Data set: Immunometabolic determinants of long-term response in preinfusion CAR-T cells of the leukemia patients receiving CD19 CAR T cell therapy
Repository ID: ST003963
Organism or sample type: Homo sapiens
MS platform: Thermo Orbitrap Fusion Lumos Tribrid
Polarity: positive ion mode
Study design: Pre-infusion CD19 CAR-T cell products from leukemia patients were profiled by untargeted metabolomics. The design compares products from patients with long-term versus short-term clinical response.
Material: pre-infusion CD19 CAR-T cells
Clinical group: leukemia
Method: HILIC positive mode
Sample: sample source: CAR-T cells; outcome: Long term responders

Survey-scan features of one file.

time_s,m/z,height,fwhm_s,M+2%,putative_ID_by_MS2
419,638.0124,4.4e6,8,-,
419,679.5154,2.4e6,6,-,
419,336.9861,2.0e6,8,-,
419,572.9663,1.8e6,7,-,
419,84.5570,1.6e6,5,-,
419,161.0185,1.5e6,6,-,
419,75.4470,1.4e6,6,-,
419,664.9980,1.1e6,8,-,
419,654.9697,1.1e6,7,-,
419,128.7510,1.0e6,7,-,
420,268.9986,1.3e9,9,1,
420,433.0047,5.2e8,8,2,
420,351.0016,4.5e8,8,2,
420,515.0077,3.8e8,7,3,
420,597.0108,2.1e8,7,4,
420,679.0135,1.1e8,7,5,
420,178.2852,5.0e6,5,-,
420,418.9891,2.9e6,8,-,
420,500.9923,2.5e6,7,-,
420,75.4456,2.4e6,6,-,
420,582.9954,1.7e6,8,-,
420,108.2503,1.1e6,9,-,
420,188.9996,4.0e6,9,-,
420,104.9882,1.7e6,9,-,
420,638.5136,1.4e6,7,-,
423,186.9875,1.8e6,10,-,
423,666.9869,1.3e6,5,-,
423,707.9884,1.1e6,10,-,
423,625.9858,1.1e6,9,-,
423,584.9840,1.1e6,5,-,
424,202.2165,4.3e6,35,-,C12H28NO+
429,189.0048,2.0e6,4,-,
429,167.0229,1.6e6,4,-,
429,271.0081,1.5e6,3,-,
430,140.0681,1.7e6,11,-,
430,611.0819,1.2e6,8,11,
432,74.0964,1.2e6,9,-,
433,283.0699,2.0e7,8,4,
433,365.0729,5.5e6,8,4,
433,447.0762,4.3e6,7,3,
433,219.0312,2.2e6,3,-,
433,197.0493,2.1e6,3,-,
433,529.0790,1.8e6,8,-,
433,301.0344,1.3e6,3,-,
435,113.1072,1.2e6,8,-,
439,74.0964,1.4e6,7,-,
441,543.1505,1.7e6,7,11,
441,499.1867,3.4e6,5,8,C8H18N2O4S [2M+Na]+
441,521.1685,2.1e6,5,9,
441,477.2047,1.4e6,5,9,C16H37N4O8S2+
442,239.1061,6.2e7,7,5,
442,297.1592,1.8e6,4,4,
442,131.1178,1.0e6,10,-,
456,162.1124,2.1e6,8,-,C7H16NO3+
461,132.0767,1.4e6,8,-,Creatine; C4H9N3O2 [M+H]+
474,335.0949,1.1e7,26,2,C11H20NaO10+
475,365.1054,3.9e7,8,3,
478,130.1590,1.1e6,64,-,
483,186.2217,1.2e6,131,-,Tributylamine; C12H27N [M+H]+
485,330.1397,1.4e6,28,-,
492,258.1101,5.0e6,7,1,C8H21NO6P+
492,280.0921,2.9e6,7,1,C8H20NO6P [M+Na]+
493,147.0765,6.2e6,6,1,Glutamine; C5H10N2O3 [M+H]+
493,130.0499,4.0e6,6,-,
494,74.0964,1.8e6,84,-,
504,238.0452,1.1e6,7,-,
504,216.0631,1.2e6,7,-,
509,131.1178,1.2e6,27,-,C6H15N2O+
512,370.0522,8.1e6,5,2,adenosine 5'-monophosphate; C10H14N5O7P [M+Na]+
512,392.0343,1.7e6,6,3,
513,348.0704,3.1e7,5,2,
515,199.0012,1.1e6,32,-,
517,113.1073,1.7e6,121,-,C6H13N2+
518,325.0433,1.2e6,5,2,
521,98.0712,1.1e6,2,-,C4H8N3+
523,84.0444,2.2e6,2,-,
523,349.0544,1.0e6,4,-,
524,148.0605,2.8e7,4,1,glutamic acid; C5H9NO4 [M+H]+
524,130.0499,6.1e6,4,-,
524,102.0549,1.0e6,4,-,
526,308.0913,4.8e6,6,4,
526,302.9464,1.1e6,11,-,
528,416.8606,3.2e6,6,3,
528,280.9643,2.4e6,8,-,
528,336.8943,1.8e6,7,3,
528,438.8425,1.1e6,7,-,
532,74.0964,1.0e6,16,-,
536,324.0593,1.5e6,5,-,
539,98.0712,5.1e6,2,-,C4H8N3+
540,364.0654,2.9e6,5,2,
540,131.1178,2.3e6,36,-,C6H15N2O+
542,98.0712,7.8e6,3,-,C4H8N3+
542,159.1128,1.9e6,63,-,
543,97.0283,1.5e6,5,-,
544,381.1004,4.9e7,4,3,
544,359.1186,1.8e7,3,3,Lactobionic acid; C12H22O12 [M+H]+
544,376.1453,1.8e7,3,3,Lactobionic acid; C12H22O12 [M+NH4]+
544,179.0551,8.9e6,3,1,
544,133.0495,4.5e6,3,-,
544,197.0656,3.6e6,3,-,
